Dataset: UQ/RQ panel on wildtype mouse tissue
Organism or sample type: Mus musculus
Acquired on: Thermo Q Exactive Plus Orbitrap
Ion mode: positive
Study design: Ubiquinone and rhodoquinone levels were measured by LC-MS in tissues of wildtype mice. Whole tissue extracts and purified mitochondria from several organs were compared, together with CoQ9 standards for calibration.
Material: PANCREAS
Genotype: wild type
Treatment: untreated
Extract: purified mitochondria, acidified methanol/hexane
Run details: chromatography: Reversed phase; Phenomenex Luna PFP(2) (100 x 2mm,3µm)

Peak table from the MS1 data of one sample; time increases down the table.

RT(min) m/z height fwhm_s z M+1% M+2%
0.74 901.530 2.4e4 2 - - -
0.74 800.533 2.1e4 1 - - -
0.74 826.571 2.9e4 2 - - -
0.75 927.522 4.2e4 5 - - -
0.75 878.575 3.9e4 25 - - -
0.75 820.528 4.4e4 3 - - -
0.75 828.526 3.2e4 5 - - -
0.75 758.342 3.0e4 6 - - -
0.75 874.507 3.8e4 2 - - -
0.75 916.530 2.9e4 2 - - -
0.75 833.440 2.8e4 4 - - -
0.75 884.528 2.7e4 2 - - -
0.76 774.609 3.4e4 2 - - -
0.76 865.576 3.2e4 12 - - -
0.76 846.530 2.4e4 3 - - -
0.76 912.567 3.9e4 24 - - -
0.76 913.587 2.5e4 5 - - -
0.76 844.609 2.3e4 6 - - -
0.77 846.616 2.5e4 18 - - -
0.78 774.598 3.6e4 1 1 38 -
0.78 611.186 2.2e4 91 - - -
0.78 875.527 2.1e4 2 - - -
0.79 884.505 2.5e4 1 - - -
0.79 834.239 2.3e4 3 - - -
0.79 833.254 2.7e4 2 - - -
0.80 798.590 2.8e4 1 - - -
0.80 861.526 3.7e4 18 - - -
0.80 754.554 3.3e4 7 - - -
0.81 932.512 2.5e4 5 - - -
0.81 820.585 2.9e4 1 - - -
0.82 929.585 2.2e4 3 - - -
0.82 928.607 4.9e4 25 - - -
0.82 834.251 2.4e4 2 - - -
0.83 842.528 5.3e4 20 - - -
0.83 814.666 2.7e4 2 - - -
0.83 874.515 3.5e4 2 1 69 -
0.83 884.582 4.1e4 1 - - -
0.84 774.603 3.8e4 5 - - -
0.84 798.607 3.5e4 4 - - -
0.84 692.524 3.1e4 37 - - -
0.84 616.465 2.6e4 5 1 28 -
0.85 834.246 2.7e4 12 - - -
0.85 748.538 3.9e4 3 - - -
0.85 778.564 2.9e4 5 - - -
0.85 844.623 2.5e4 5 - - -
0.85 758.342 2.4e4 3 - - -
0.85 797.589 4.3e4 4 - - -
0.85 759.264 2.3e4 2 - - -
0.86 722.508 2.6e4 5 - - -
0.86 874.503 3.5e4 3 - - -
0.87 774.614 3.5e4 1 - - -
0.87 820.593 2.5e4 2 - - -
0.88 865.576 2.9e4 5 - - -
0.88 875.508 2.2e4 1 - - -
0.88 850.497 2.1e4 1 - - -
0.88 774.608 2.5e4 1 - - -
0.89 748.600 3.9e4 2 - - -
0.89 773.472 7.9e4 1 - - -
0.89 774.498 3.7e4 1 - - -
0.89 754.549 4.6e4 10 - - -
0.89 933.535 2.4e4 15 - - -
0.89 722.502 2.2e4 3 - - -
0.90 877.559 3.5e4 24 - - -
0.90 932.529 2.5e4 5 - - -
0.90 843.526 2.4e4 12 - - -
0.90 739.543 2.2e4 29 - - -
0.91 944.483 3.3e4 46 1 58 -
0.91 884.512 3.0e4 3 - - -
0.91 903.588 4.4e4 22 - - -
0.91 731.570 3.6e4 1 - - -
0.91 943.491 3.6e4 36 - - -
0.91 844.609 2.8e4 5 - - -
0.91 908.662 5.1e4 2 - - -
0.91 874.513 3.7e4 3 - - -
0.91 773.609 5.5e4 1 1 64 -
0.91 741.527 3.1e4 17 - - -
0.92 930.624 2.5e4 3 - - -
0.92 834.238 2.3e4 2 - - -
0.92 932.509 2.5e4 7 - - -
0.93 850.477 2.2e4 2 - - -
0.93 901.540 2.1e4 4 - - -
0.93 884.501 2.8e4 2 - - -
0.94 828.529 2.6e4 8 - - -
0.94 815.544 5.1e4 40 - - -
0.94 813.697 4.5e4 1 - - -
0.94 842.522 4.4e4 3 - - -
0.94 748.589 4.5e4 2 - - -
0.95 862.534 4.7e4 27 - - -
0.95 833.589 3.3e4 2 - - -
0.95 721.558 2.6e4 26 - - -
0.95 842.530 4.5e4 3 - - -
0.96 884.522 2.9e4 3 - - -
0.97 874.508 3.7e4 1 - - -
0.97 913.590 2.3e4 1 1 46 -
0.97 874.725 2.9e4 5 - - -
0.97 930.623 2.8e4 2 - - -
0.97 741.531 2.6e4 2 - - -
0.97 850.491 2.2e4 2 - - -
0.98 813.677 5.4e4 5 - - -
0.98 774.615 3.8e4 2 - - -
0.98 758.342 2.4e4 1 - - -
0.98 932.530 2.2e4 2 - - -
0.99 842.542 3.9e4 1 - - -
0.99 912.570 3.6e4 5 - - -
0.99 875.520 2.7e4 6 - - -
1.00 927.517 2.9e4 11 - - -
1.00 874.522 3.5e4 3 - - -
1.00 901.544 2.2e4 5 - - -
1.00 748.608 3.9e4 1 - - -
1.01 945.482 2.1e4 11 - - -
1.01 631.556 3.2e4 27 - - -
1.01 600.513 2.4e4 4 - - -
1.02 722.502 4.5e4 7 1 50 -
1.02 958.519 2.1e4 2 - - -
1.03 833.594 3.7e4 8 - - -
1.03 865.575 2.9e4 6 - - -
1.04 930.624 2.5e4 3 - - -
1.04 758.342 2.4e4 5 - - -
1.05 930.596 2.5e4 2 - - -
1.05 864.565 4.7e4 29 - - -
1.05 748.600 4.3e4 4 - - -
1.05 764.518 2.7e4 18 - - -
1.05 704.554 2.2e4 5 - - -
1.06 678.477 4.8e4 5 1 40 -
1.06 930.622 3.3e4 2 - - -
1.06 813.677 5.8e4 4 - - -
1.06 874.502 3.6e4 3 1 55 -
1.06 833.243 3.3e4 45 - - -
1.07 927.751 3.6e4 19 - - -
1.07 618.348 7.1e4 2 1 34 -
1.07 832.245 3.7e4 80 - - -
1.07 759.215 4.5e4 37 - - -
1.07 623.304 3.7e4 2 1 35 -
1.07 932.506 2.1e4 2 - - -
1.08 828.531 2.6e4 6 - - -
1.08 834.238 2.4e4 5 - - -
1.08 814.667 2.6e4 2 - - -
1.08 929.566 2.2e4 2 - - -
1.08 634.453 5.1e4 5 1 42 -
1.09 928.578 4.3e4 2 - - -
1.09 884.508 3.6e4 9 - - -
1.09 828.524 3.2e4 3 - - -
1.09 844.624 2.8e4 4 - - -
1.09 852.510 2.3e4 2 - - -
1.09 846.615 2.2e4 5 1 52 -
1.10 820.581 2.6e4 3 - - -
1.10 748.601 4.6e4 3 - - -
1.10 843.523 2.7e4 12 - - -
1.10 852.512 2.5e4 7 1 48 -
1.10 878.578 3.2e4 4 - - -
1.11 875.520 2.3e4 3 - - -
1.11 844.620 2.6e4 2 - - -
1.12 814.673 3.2e4 2 - - -
1.12 748.588 4.9e4 2 - - -
1.12 834.244 2.7e4 9 - - -
1.13 798.609 3.9e4 23 - - -
1.13 861.526 3.7e4 15 - - -
1.13 865.581 3.0e4 8 - - -
1.13 843.528 2.5e4 4 - - -
1.14 833.591 3.2e4 5 - - -
1.15 884.511 3.6e4 6 - - -
1.15 874.501 3.5e4 2 - - -
1.15 844.607 2.7e4 4 - - -
1.15 748.584 4.4e4 1 - - -
1.16 818.582 8.4e4 21 - - -
1.16 930.624 3.0e4 7 - - -
1.16 601.512 3.3e4 2 - - -
1.17 774.608 4.3e4 15 - - -
1.17 799.553 2.8e4 2 - - -
1.17 722.507 2.4e4 15 - - -
1.17 932.521 2.1e4 10 - - -
1.17 842.526 4.4e4 24 1 53 -
1.18 828.512 2.8e4 2 - - -
1.18 900.548 2.4e4 3 - - -
1.18 704.551 2.5e4 12 - - -
1.18 702.540 7.9e4 7 1 43 -
1.18 758.342 2.4e4 3 - - -
1.19 616.452 2.8e4 2 - - -
1.20 936.695 2.8e4 1 - - -
1.20 828.528 2.4e4 1 - - -
1.20 958.524 2.3e4 23 - - -
1.20 844.622 2.6e4 3 - - -
1.20 865.583 2.6e4 1 - - -
1.20 764.523 2.4e4 1 - - -
1.21 874.491 3.7e4 1 - - -
1.21 874.510 3.5e4 4 - - -
1.21 928.606 3.3e4 6 - - -
1.21 884.524 3.0e4 1 - - -
1.22 892.661 7.7e4 3 1 57 22
1.22 862.536 3.5e4 6 - - -
1.22 874.728 3.2e4 18 - - -
1.22 755.541 2.7e4 3 - - -
1.23 886.548 4.9e4 11 - - -
1.23 868.492 2.1e4 11 - - -
1.23 884.509 2.7e4 2 - - -
1.23 875.502 2.4e4 4 - - -
1.24 930.594 2.3e4 2 - - -
1.24 878.577 2.9e4 8 - - -
1.24 814.672 3.0e4 7 - - -
1.24 852.510 2.6e4 2 1 59 -
